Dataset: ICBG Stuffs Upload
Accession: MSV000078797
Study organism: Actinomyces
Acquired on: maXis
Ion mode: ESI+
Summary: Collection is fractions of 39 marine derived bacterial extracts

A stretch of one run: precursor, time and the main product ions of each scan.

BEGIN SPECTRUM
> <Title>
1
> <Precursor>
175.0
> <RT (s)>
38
120.9 / 28
134.0 / 32
137.6 / 28
139.0 / 67
143.0 / 28
156.9 / 34
157.0 / 88
159.0 / 47
162.0 / 31
175.0 / 100
END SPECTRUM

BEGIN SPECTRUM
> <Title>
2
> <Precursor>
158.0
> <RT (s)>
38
52.3 / 47
82.8 / 53
90.0 / 55
98.0 / 82
107.0 / 50
116.0 / 56
120.9 / 82
125.0 / 59
134.0 / 63
143.0 / 100
END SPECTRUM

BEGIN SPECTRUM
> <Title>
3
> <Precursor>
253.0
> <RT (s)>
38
112.4 / 24
130.6 / 25
165.9 / 27
168.9 / 33
186.9 / 25
198.9 / 67
216.9 / 95
235.0 / 100
236.9 / 64
253.0 / 32
END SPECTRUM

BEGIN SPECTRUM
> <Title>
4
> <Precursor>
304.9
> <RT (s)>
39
130.1 / 27
155.1 / 28
227.9 / 100
232.9 / 33
233.9 / 33
237.4 / 27
237.9 / 46
245.9 / 42
263.9 / 59
264.9 / 32
END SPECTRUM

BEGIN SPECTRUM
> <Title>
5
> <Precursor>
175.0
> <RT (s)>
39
68.7 / 38
91.0 / 41
96.8 / 35
120.9 / 68
138.9 / 69
141.0 / 54
143.0 / 35
157.0 / 91
175.0 / 100
175.0 / 72
END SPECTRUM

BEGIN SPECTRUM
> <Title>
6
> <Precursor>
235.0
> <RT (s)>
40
107.9 / 35
160.9 / 53
166.0 / 34
177.9 / 47
180.9 / 49
183.4 / 38
198.9 / 100
209.9 / 34
216.9 / 70
234.9 / 74
END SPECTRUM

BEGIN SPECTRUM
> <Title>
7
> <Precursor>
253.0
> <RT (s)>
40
93.9 / 25
112.9 / 33
180.9 / 39
198.9 / 98
201.0 / 24
208.9 / 29
216.9 / 100
222.9 / 24
234.9 / 89
238.0 / 27
END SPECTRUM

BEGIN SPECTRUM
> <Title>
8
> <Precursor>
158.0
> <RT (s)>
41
89.0 / 44
98.0 / 100
107.0 / 66
116.3 / 34
116.9 / 58
125.0 / 58
134.0 / 41
134.9 / 55
135.0 / 35
143.0 / 43
END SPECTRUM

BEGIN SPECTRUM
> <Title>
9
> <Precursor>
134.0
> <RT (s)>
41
46.4 / 44
89.0 / 37
98.0 / 36
107.0 / 36
120.9 / 25
125.0 / 26
134.0 / 100
END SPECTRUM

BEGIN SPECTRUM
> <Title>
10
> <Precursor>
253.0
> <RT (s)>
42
116.9 / 22
177.9 / 27
180.9 / 44
185.9 / 35
198.9 / 37
216.9 / 73
218.0 / 23
230.9 / 25
234.9 / 100
253.0 / 58
END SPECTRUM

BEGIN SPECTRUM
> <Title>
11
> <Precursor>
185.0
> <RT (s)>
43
90.9 / 26
116.0 / 100
125.0 / 44
125.5 / 46
134.0 / 49
135.0 / 42
137.0 / 27
143.0 / 48
157.0 / 28
185.0 / 40
END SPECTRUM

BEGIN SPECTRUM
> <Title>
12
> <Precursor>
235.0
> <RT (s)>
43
105.0 / 34
133.4 / 40
140.9 / 33
168.9 / 55
180.9 / 47
196.9 / 41
198.9 / 67
218.9 / 31
235.0 / 100
235.0 / 38
END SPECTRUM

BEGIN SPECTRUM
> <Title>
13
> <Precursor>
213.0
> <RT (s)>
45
45.3 / 22
67.4 / 23
89.0 / 41
107.0 / 23
116.0 / 45
116.5 / 58
134.0 / 100
134.5 / 23
144.0 / 22
164.0 / 23
END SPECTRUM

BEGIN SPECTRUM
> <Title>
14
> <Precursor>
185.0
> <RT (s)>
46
88.1 / 36
98.0 / 53
116.0 / 50
120.9 / 50
125.0 / 99
127.0 / 32
134.0 / 100
134.0 / 34
135.0 / 60
137.0 / 33
END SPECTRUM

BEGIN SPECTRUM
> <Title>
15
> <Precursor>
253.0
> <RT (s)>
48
139.0 / 11
183.9 / 14
198.9 / 38
199.9 / 14
215.6 / 11
216.9 / 37
217.9 / 15
218.9 / 13
234.9 / 100
252.9 / 29
END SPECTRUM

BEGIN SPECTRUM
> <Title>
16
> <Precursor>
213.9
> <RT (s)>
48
98.5 / 31
107.0 / 75
112.0 / 32
122.0 / 29
134.0 / 100
143.0 / 71
157.0 / 40
162.9 / 35
193.0 / 29
194.9 / 31
END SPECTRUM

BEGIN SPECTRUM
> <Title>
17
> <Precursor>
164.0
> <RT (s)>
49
85.3 / 24
116.0 / 27
116.9 / 24
118.9 / 24
122.0 / 23
125.0 / 23
134.0 / 100
134.9 / 72
143.5 / 25
147.0 / 25
END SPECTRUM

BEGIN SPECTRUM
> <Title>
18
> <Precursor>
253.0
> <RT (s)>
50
128.6 / 16
180.9 / 36
198.9 / 100
199.9 / 20
200.9 / 15
208.9 / 18
216.9 / 46
231.4 / 16
234.9 / 48
237.0 / 24
END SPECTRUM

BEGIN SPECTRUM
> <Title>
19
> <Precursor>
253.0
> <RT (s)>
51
139.2 / 21
164.0 / 17
198.9 / 83
199.9 / 25
203.9 / 29
216.9 / 48
218.9 / 20
220.4 / 17
234.9 / 100
239.9 / 17
END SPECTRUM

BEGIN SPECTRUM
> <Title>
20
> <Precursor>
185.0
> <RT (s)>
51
85.4 / 29
98.0 / 41
116.0 / 34
116.9 / 33
125.0 / 37
134.0 / 100
135.0 / 27
142.0 / 27
143.0 / 54
156.9 / 29
END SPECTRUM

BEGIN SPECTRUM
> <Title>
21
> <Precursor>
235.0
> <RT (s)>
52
95.7 / 26
131.4 / 30
133.9 / 27
155.9 / 26
168.9 / 35
198.9 / 100
200.9 / 33
208.9 / 51
216.9 / 57
235.0 / 98
END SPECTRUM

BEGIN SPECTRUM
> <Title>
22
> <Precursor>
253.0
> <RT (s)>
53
180.9 / 46
198.9 / 98
200.9 / 31
208.9 / 30
216.9 / 77
217.9 / 27
234.9 / 100
235.9 / 57
236.9 / 31
253.0 / 28
END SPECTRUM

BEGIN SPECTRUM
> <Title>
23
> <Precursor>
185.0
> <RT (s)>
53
48.3 / 25
98.0 / 26
107.0 / 28
107.5 / 24
108.0 / 25
126.0 / 26
134.0 / 95
143.0 / 100
144.0 / 27
157.0 / 26
END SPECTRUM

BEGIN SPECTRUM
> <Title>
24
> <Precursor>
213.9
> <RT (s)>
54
89.5 / 26
107.0 / 27
117.0 / 33
133.8 / 25
134.0 / 100
142.9 / 31
143.0 / 48
146.0 / 45
166.0 / 27
191.9 / 26
END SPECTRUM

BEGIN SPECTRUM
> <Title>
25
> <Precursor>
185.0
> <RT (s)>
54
89.0 / 25
103.0 / 27
116.0 / 49
125.0 / 100
134.0 / 70
134.5 / 27
135.5 / 29
143.0 / 33
153.0 / 33
157.0 / 27
END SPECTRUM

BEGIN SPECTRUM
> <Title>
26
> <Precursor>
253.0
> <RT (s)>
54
167.9 / 33
180.9 / 29
198.0 / 32
198.9 / 69
216.9 / 95
217.9 / 36
235.0 / 100
236.0 / 41
237.0 / 50
253.0 / 75
END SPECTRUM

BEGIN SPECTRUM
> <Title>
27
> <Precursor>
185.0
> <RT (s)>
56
98.0 / 47
107.0 / 60
116.0 / 60
125.0 / 53
134.0 / 100
139.0 / 47
143.0 / 59
144.0 / 36
164.0 / 47
171.5 / 31
END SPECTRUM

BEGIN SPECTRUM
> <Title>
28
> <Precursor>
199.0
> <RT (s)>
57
63.1 / 28
96.1 / 25
116.9 / 41
121.0 / 38
139.0 / 100
139.9 / 33
141.0 / 38
157.0 / 65
170.9 / 24
175.0 / 64
END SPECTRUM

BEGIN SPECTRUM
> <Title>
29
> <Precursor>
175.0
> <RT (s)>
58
71.5 / 33
98.0 / 30
107.0 / 28
116.5 / 27
138.0 / 27
138.9 / 43
143.0 / 27
157.0 / 100
158.0 / 31
175.0 / 82
END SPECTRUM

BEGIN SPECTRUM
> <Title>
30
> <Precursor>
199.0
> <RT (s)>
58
121.0 / 21
122.9 / 25
134.9 / 26
139.0 / 100
139.9 / 27
141.0 / 24
157.0 / 39
171.0 / 19
175.0 / 45
177.0 / 41
END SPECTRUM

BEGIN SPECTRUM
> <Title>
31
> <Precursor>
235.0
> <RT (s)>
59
105.0 / 62
136.9 / 50
139.0 / 60
151.0 / 52
182.9 / 56
190.9 / 55
198.9 / 100
199.0 / 55
234.8 / 56
234.9 / 83
END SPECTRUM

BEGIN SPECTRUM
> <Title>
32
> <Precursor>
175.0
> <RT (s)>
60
107.0 / 29
122.7 / 25
124.9 / 23
134.0 / 45
136.1 / 27
139.0 / 41
139.0 / 29
141.0 / 44
157.0 / 37
175.0 / 100
END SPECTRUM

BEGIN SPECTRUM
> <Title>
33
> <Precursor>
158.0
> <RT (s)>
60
53.5 / 22
89.0 / 54
107.0 / 58
116.0 / 29
116.9 / 42
118.9 / 28
125.0 / 22
134.0 / 100
143.0 / 44
143.5 / 27
END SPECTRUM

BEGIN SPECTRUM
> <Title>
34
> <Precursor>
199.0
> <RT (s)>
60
134.9 / 32
139.0 / 59
139.9 / 32
141.0 / 58
157.0 / 97
159.0 / 59
175.0 / 100
175.0 / 33
176.0 / 45
177.0 / 49
END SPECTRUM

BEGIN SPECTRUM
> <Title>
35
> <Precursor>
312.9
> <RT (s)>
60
182.9 / 26
213.0 / 29
245.9 / 27
258.9 / 40
260.9 / 24
276.9 / 32
282.4 / 26
294.9 / 100
295.9 / 32
312.9 / 36
END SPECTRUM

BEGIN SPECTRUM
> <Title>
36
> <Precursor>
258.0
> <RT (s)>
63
133.0 / 30
164.5 / 37
169.9 / 32
173.9 / 33
198.9 / 100
199.9 / 32
202.9 / 45
221.9 / 44
234.9 / 55
238.4 / 30
END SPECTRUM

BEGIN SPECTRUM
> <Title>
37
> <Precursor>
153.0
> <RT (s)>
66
134.2 / 5
134.9 / 100
135.0 / 24
141.1 / 26
145.9 / 27
153.0 / 31
END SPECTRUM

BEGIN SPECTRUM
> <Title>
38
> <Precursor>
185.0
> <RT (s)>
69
97.0 / 32
98.0 / 27
107.0 / 72
116.0 / 70
121.0 / 39
134.0 / 100
143.0 / 33
155.0 / 30
164.0 / 45
173.0 / 30
END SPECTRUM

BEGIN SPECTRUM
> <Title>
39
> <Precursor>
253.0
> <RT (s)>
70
136.1 / 19
146.0 / 20
156.9 / 20
182.9 / 26
198.9 / 74
211.9 / 20
216.9 / 88
217.9 / 24
235.0 / 100
253.0 / 30
END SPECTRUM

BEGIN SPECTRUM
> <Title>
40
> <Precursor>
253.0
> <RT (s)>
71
163.1 / 28
180.9 / 31
185.9 / 30
198.9 / 66
200.9 / 28
208.9 / 27
216.9 / 89
234.9 / 100
237.0 / 27
239.9 / 28
END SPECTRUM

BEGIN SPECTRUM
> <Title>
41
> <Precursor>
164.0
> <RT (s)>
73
89.0 / 92
103.2 / 44
107.0 / 65
116.0 / 41
116.5 / 52
119.9 / 46
125.0 / 98
134.0 / 100
134.9 / 48
164.0 / 45
END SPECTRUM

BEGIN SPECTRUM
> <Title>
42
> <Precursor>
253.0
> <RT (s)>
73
121.0 / 29
185.9 / 25
198.9 / 64
199.9 / 36
212.9 / 26
216.9 / 63
234.9 / 100
235.9 / 35
237.0 / 35
253.0 / 27
END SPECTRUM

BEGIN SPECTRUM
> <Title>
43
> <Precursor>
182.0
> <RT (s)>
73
89.0 / 30
98.0 / 37
107.0 / 53
116.0 / 82
127.9 / 30
134.0 / 100
134.5 / 33
134.9 / 36
139.0 / 30
143.0 / 44
END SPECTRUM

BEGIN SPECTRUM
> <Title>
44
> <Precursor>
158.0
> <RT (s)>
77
76.7 / 31
98.0 / 62
107.0 / 33
116.0 / 52
125.0 / 45
134.0 / 100
134.5 / 31
134.9 / 42
138.9 / 74
143.0 / 30
END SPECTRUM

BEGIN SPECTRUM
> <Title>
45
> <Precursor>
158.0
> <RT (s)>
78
89.0 / 25
97.9 / 29
116.0 / 26
116.9 / 39
125.0 / 53
130.0 / 26
134.0 / 100
136.0 / 26
138.9 / 25
143.0 / 25
END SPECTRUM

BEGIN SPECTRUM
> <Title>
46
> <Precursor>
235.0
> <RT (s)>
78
124.6 / 28
126.0 / 31
132.9 / 43
133.0 / 29
155.0 / 27
180.9 / 26
198.9 / 25
216.9 / 100
235.0 / 51
235.0 / 27
END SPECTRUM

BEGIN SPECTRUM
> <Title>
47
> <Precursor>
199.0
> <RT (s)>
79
72.4 / 32
139.0 / 94
149.0 / 32
156.0 / 36
157.0 / 57
157.0 / 100
175.0 / 71
175.0 / 34
177.0 / 31
180.0 / 36
END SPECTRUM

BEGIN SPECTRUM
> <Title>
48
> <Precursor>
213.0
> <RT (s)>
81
116.0 / 45
119.1 / 38
129.0 / 46
134.0 / 100
134.9 / 41
139.0 / 40
143.0 / 38
152.9 / 38
161.0 / 39
173.0 / 44
END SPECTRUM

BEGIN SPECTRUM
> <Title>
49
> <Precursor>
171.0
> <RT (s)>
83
98.0 / 15
116.9 / 76
117.9 / 38
125.0 / 39
129.8 / 19
134.9 / 100
137.1 / 17
146.5 / 31
153.0 / 27
171.0 / 40
END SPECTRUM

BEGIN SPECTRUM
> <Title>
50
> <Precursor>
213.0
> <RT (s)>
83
89.5 / 22
99.0 / 24
107.5 / 26
116.0 / 38
117.0 / 39
125.5 / 35
134.0 / 100
143.0 / 53
164.0 / 23
173.0 / 23
END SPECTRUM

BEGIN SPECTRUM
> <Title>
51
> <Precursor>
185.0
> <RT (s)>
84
68.9 / 22
98.0 / 37
107.0 / 71
107.0 / 22
116.0 / 68
125.0 / 100
134.0 / 32
143.0 / 22
144.0 / 37
165.0 / 24
END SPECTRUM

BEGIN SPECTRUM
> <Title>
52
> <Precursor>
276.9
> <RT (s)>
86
89.4 / 38
116.9 / 41
153.0 / 47
162.9 / 45
168.9 / 37
194.9 / 38
198.9 / 100
200.6 / 42
234.9 / 44
252.9 / 44
END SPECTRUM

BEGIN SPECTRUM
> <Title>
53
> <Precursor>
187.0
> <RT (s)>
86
117.0 / 49
128.5 / 32
128.9 / 30
132.9 / 33
134.0 / 35
134.5 / 31
143.0 / 100
145.1 / 36
155.0 / 29
160.9 / 29
END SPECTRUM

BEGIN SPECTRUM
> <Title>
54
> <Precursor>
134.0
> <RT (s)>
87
89.0 / 63
98.0 / 36
107.0 / 100
116.0 / 52
116.9 / 60
122.9 / 49
123.0 / 58
125.0 / 17
134.0 / 78
END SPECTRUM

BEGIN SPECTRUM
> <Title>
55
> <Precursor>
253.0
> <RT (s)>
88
152.0 / 18
165.0 / 18
180.9 / 31
181.9 / 18
185.9 / 20
198.9 / 57
216.9 / 100
234.9 / 70
236.9 / 29
253.0 / 39
END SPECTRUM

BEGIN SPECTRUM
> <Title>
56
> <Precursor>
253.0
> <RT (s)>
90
148.1 / 26
155.0 / 27
167.9 / 25
180.9 / 33
191.9 / 26
198.9 / 62
204.4 / 26
216.9 / 100
235.0 / 65
237.0 / 25
END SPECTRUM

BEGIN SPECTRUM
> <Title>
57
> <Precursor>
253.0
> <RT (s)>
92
157.0 / 25
180.9 / 24
198.9 / 80
200.9 / 26
208.9 / 24
216.9 / 89
217.9 / 24
234.9 / 100
236.9 / 26
253.0 / 25
END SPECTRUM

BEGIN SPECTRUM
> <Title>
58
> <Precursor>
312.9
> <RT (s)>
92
73.4 / 30
185.9 / 33
232.9 / 30
240.1 / 30
246.9 / 38
259.9 / 31
276.9 / 56
283.4 / 34
294.9 / 100
295.9 / 39
END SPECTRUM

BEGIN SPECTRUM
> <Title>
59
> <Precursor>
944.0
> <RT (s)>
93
108.0 / 32
134.0 / 25
610.4 / 56
618.7 / 30
753.7 / 29
795.8 / 48
805.0 / 29
853.6 / 25
896.1 / 30
944.0 / 100
END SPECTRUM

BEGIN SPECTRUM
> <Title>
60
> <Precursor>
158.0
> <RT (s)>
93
89.0 / 22
98.0 / 33
107.0 / 22
107.0 / 22
116.0 / 31
116.9 / 24
125.0 / 65
134.0 / 100
134.5 / 21
143.0 / 36
END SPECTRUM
